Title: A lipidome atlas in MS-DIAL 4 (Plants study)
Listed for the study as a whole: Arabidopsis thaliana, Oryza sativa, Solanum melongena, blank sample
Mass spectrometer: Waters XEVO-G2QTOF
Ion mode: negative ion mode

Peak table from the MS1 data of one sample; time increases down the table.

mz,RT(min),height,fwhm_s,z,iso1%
123.0538,13.81,2.4e2,3,-,-
341.0479,13.82,5.0e2,3,-,-
122.0346,13.82,3.1e2,2,-,-
112.9861,13.82,2.7e2,2,-,-
207.8336,13.84,2.9e2,2,-,-
324.7133,13.85,2.8e2,2,-,-
146.9397,13.85,3.2e2,5,-,-
210.9529,13.86,5.7e2,3,-,-
322.7172,13.86,4.7e2,5,-,-
187.8595,13.86,4.1e2,2,-,-
261.8958,13.87,3.8e2,3,-,-
189.8589,13.87,2.9e2,2,-,-
174.9548,13.88,4.4e2,1,-,-
130.0421,13.88,2.7e2,1,-,-
217.8716,13.90,3.8e2,2,-,-
125.8743,13.90,4.0e2,2,-,-
341.0459,13.90,3.6e2,2,-,-
182.8386,13.90,2.5e2,3,-,-
162.8408,13.91,3.8e2,7,-,-
255.8184,13.91,3.5e2,4,-,-
221.8442,13.91,7.1e2,8,-,-
320.7176,13.91,6.0e2,2,-,-
189.8593,13.91,5.3e2,2,-,-
158.9780,13.91,4.6e2,2,-,-
136.0491,13.91,3.1e2,2,-,-
146.9670,13.91,2.7e2,5,-,-
144.8781,13.91,2.6e2,2,-,-
102.9479,13.91,2.5e2,2,-,-
160.8423,13.92,5.1e2,2,-,-
207.8390,13.92,3.7e2,4,-,-
261.8938,13.92,2.6e2,2,-,-
221.8411,13.93,5.6e2,3,-,-
145.9322,13.93,3.2e2,3,-,-
148.0506,13.93,2.6e2,2,-,-
229.8737,13.94,4.1e2,2,-,-
144.8828,13.94,2.6e2,2,-,-
160.8486,13.95,4.4e2,4,-,-
215.8719,13.95,3.3e2,3,-,-
255.8226,13.95,3.9e2,3,-,-
256.9549,13.96,6.6e2,8,-,-
136.0563,13.96,2.6e2,3,-,-
322.7169,13.96,4.6e2,3,-,-
256.9594,13.97,5.3e2,5,-,-
299.0010,13.97,4.3e2,2,-,-
134.0375,13.97,3.8e2,1,-,-
235.9290,13.97,2.7e2,1,-,-
341.0509,13.98,4.9e2,1,-,-
174.9578,13.98,4.2e2,2,-,-
106.0383,13.98,3.6e2,2,-,-
144.8829,13.99,3.5e2,2,-,-
257.8208,13.99,4.2e2,6,-,-
249.9772,13.99,2.9e2,3,-,-
341.0484,14.00,4.9e2,2,-,-
210.9499,14.01,6.7e2,3,-,-
148.0507,14.01,3.1e2,2,-,-
158.9757,14.01,4.0e2,3,-,-
145.9323,14.01,3.3e2,4,-,-
180.9188,14.01,2.7e2,2,-,-
261.8945,14.02,3.2e2,1,-,-
127.8711,14.02,2.7e2,2,-,-
229.8733,14.02,2.7e2,4,-,-
205.8426,14.03,3.3e2,12,-,-
217.8716,14.03,2.6e2,4,-,-
320.7188,14.03,4.4e2,6,-,-
261.8919,14.04,3.6e2,1,-,-
207.8369,14.05,4.1e2,2,-,-
235.9289,14.05,2.4e2,2,-,-
161.8514,14.05,3.3e2,1,-,-
125.8762,14.05,3.3e2,8,-,-
299.0038,14.06,5.0e2,3,-,-
134.0356,14.06,4.5e2,1,-,-
249.9794,14.06,3.4e2,1,-,-
303.9384,14.06,3.4e2,2,-,-
163.8461,14.07,4.4e2,2,-,-
320.7220,14.07,3.8e2,2,-,-
102.9506,14.07,2.5e2,3,-,-
324.7173,14.08,3.6e2,2,-,-
205.8433,14.08,3.1e2,4,-,-
197.8073,14.09,3.1e2,2,-,-
124.0552,14.09,2.8e2,4,-,-
298.9989,14.09,3.1e2,2,-,-
136.0529,14.10,3.3e2,5,-,-
256.9590,14.10,5.8e2,2,-,-
206.9748,14.11,6.0e2,3,-,-
134.0378,14.11,3.0e2,2,-,-
127.0514,14.11,2.8e2,4,-,-
224.9038,14.11,2.7e2,3,-,-
221.8452,14.11,6.3e2,8,-,-
106.0419,14.11,4.1e2,5,-,-
142.8816,14.11,3.3e2,4,-,-
158.9751,14.11,3.4e2,3,-,-
322.7189,14.12,4.9e2,2,-,-
320.7157,14.12,3.8e2,6,-,-
137.0100,14.12,2.9e2,3,-,-
221.8416,14.13,6.4e2,2,-,-
217.8697,14.13,3.5e2,2,-,-
144.8827,14.13,2.7e2,5,-,-
136.0536,14.15,3.7e2,3,-,-
318.7188,14.15,2.6e2,3,-,-
146.9393,14.15,3.7e2,2,-,-
313.9712,14.15,3.1e2,4,-,-
207.8409,14.15,2.8e2,6,-,-
110.0368,14.15,2.6e2,2,-,-
123.0572,14.16,3.9e2,4,-,-
239.9065,14.16,3.3e2,5,-,-
167.8778,14.16,2.5e2,2,-,-
205.8395,14.16,3.6e2,11,-,-
229.8768,14.16,3.0e2,7,-,-
146.9361,14.17,2.8e2,2,-,-
206.9715,14.17,6.1e2,4,-,-
210.9557,14.17,2.8e2,2,-,-
162.8450,14.18,3.9e2,2,-,-
197.8112,14.18,4.6e2,2,-,-
136.0496,14.19,3.7e2,2,-,-
305.9418,14.19,3.2e2,1,-,-
162.8402,14.19,3.5e2,5,-,-
256.9580,14.20,4.2e2,3,-,-
255.8244,14.20,4.1e2,3,-,-
322.7146,14.21,4.8e2,10,-,-
187.8597,14.21,4.7e2,2,-,-
190.9303,14.21,3.3e2,2,-,-
299.0028,14.22,3.7e2,1,-,-
210.9514,14.22,6.1e2,2,-,-
215.8688,14.22,4.0e2,8,-,-
123.0572,14.22,4.1e2,1,-,-
261.8974,14.22,3.8e2,2,-,-
124.0496,14.23,3.9e2,2,-,-
142.8841,14.23,3.0e2,4,-,-
257.8216,14.24,5.3e2,4,-,-
256.9545,14.25,5.5e2,2,-,-
144.8828,14.25,3.1e2,5,-,-
124.0525,14.25,2.9e2,8,-,-
221.8458,14.25,5.3e2,3,-,-
136.0531,14.25,3.2e2,3,-,-
146.8815,14.25,3.1e2,1,-,-
313.9690,14.25,2.6e2,3,-,-
207.8394,14.25,4.0e2,2,-,-
217.8679,14.25,2.5e2,4,-,-
249.9800,14.26,4.3e2,3,-,-
257.8160,14.26,3.4e2,2,-,-
110.0396,14.26,2.7e2,4,-,-
146.9668,14.26,3.5e2,2,-,-
134.0371,14.26,3.3e2,3,-,-
303.9431,14.26,2.8e2,2,-,-
324.7138,14.26,2.5e2,3,-,-
125.8737,14.27,4.6e2,5,-,-
160.8425,14.27,4.3e2,3,-,-
127.8712,14.28,2.6e2,4,-,-
341.0478,14.28,2.8e2,2,-,-
306.9399,14.28,2.6e2,1,-,-
299.0062,14.29,2.5e2,3,-,-
257.8209,14.29,4.8e2,2,-,-
187.8626,14.29,4.4e2,3,-,-
146.9690,14.30,2.8e2,2,-,-
102.9487,14.30,2.5e2,2,-,-
221.8431,14.30,5.7e2,3,-,-
322.7156,14.31,2.9e2,3,-,-
106.0415,14.31,3.4e2,2,-,-
182.8415,14.31,2.6e2,2,-,-
320.7189,14.32,5.6e2,3,-,-
189.8515,14.32,2.8e2,2,-,-
256.9592,14.32,6.0e2,5,-,-
261.8896,14.33,2.9e2,4,-,-
164.8368,14.33,2.6e2,4,-,-
221.8456,14.33,7.9e2,2,-,-
145.9317,14.34,3.8e2,4,-,-
146.9415,14.34,2.7e2,6,-,-
189.8575,14.34,3.8e2,3,-,-
210.9468,14.35,4.6e2,2,-,-
313.9743,14.35,3.2e2,4,-,-
221.8406,14.36,6.2e2,4,-,-
255.8215,14.36,5.9e2,2,-,-
322.7170,14.36,4.3e2,5,-,-
210.9544,14.36,4.1e2,4,-,-
136.0535,14.36,3.6e2,2,-,-
146.9651,14.36,3.2e2,1,-,-
124.0510,14.37,3.5e2,2,-,-
205.8393,14.37,3.1e2,4,-,-
263.8894,14.37,3.7e2,2,-,-
341.0532,14.37,3.2e2,2,-,-
320.7136,14.38,4.7e2,1,-,-
158.9786,14.38,3.2e2,1,-,-
107.0241,14.38,2.6e2,2,-,-
255.8231,14.38,6.8e2,3,-,-
125.8721,14.38,4.7e2,3,-,-
303.9402,14.38,4.2e2,10,-,-
322.7251,14.38,3.5e2,3,-,-
229.8729,14.38,3.1e2,4,-,-
257.8170,14.39,3.5e2,3,-,-
136.0507,14.39,3.4e2,2,-,-
178.9803,14.40,7.4e2,2,-,-
162.8404,14.40,3.0e2,3,-,-
256.9521,14.40,5.1e2,3,-,-
320.7195,14.40,3.6e2,2,-,-
215.8688,14.40,3.2e2,3,-,-
305.9358,14.40,2.7e2,3,-,-
146.9386,14.41,3.2e2,3,-,-
144.8815,14.41,3.5e2,5,-,-
249.9757,14.42,3.4e2,3,-,-
160.8419,14.42,3.0e2,4,-,-
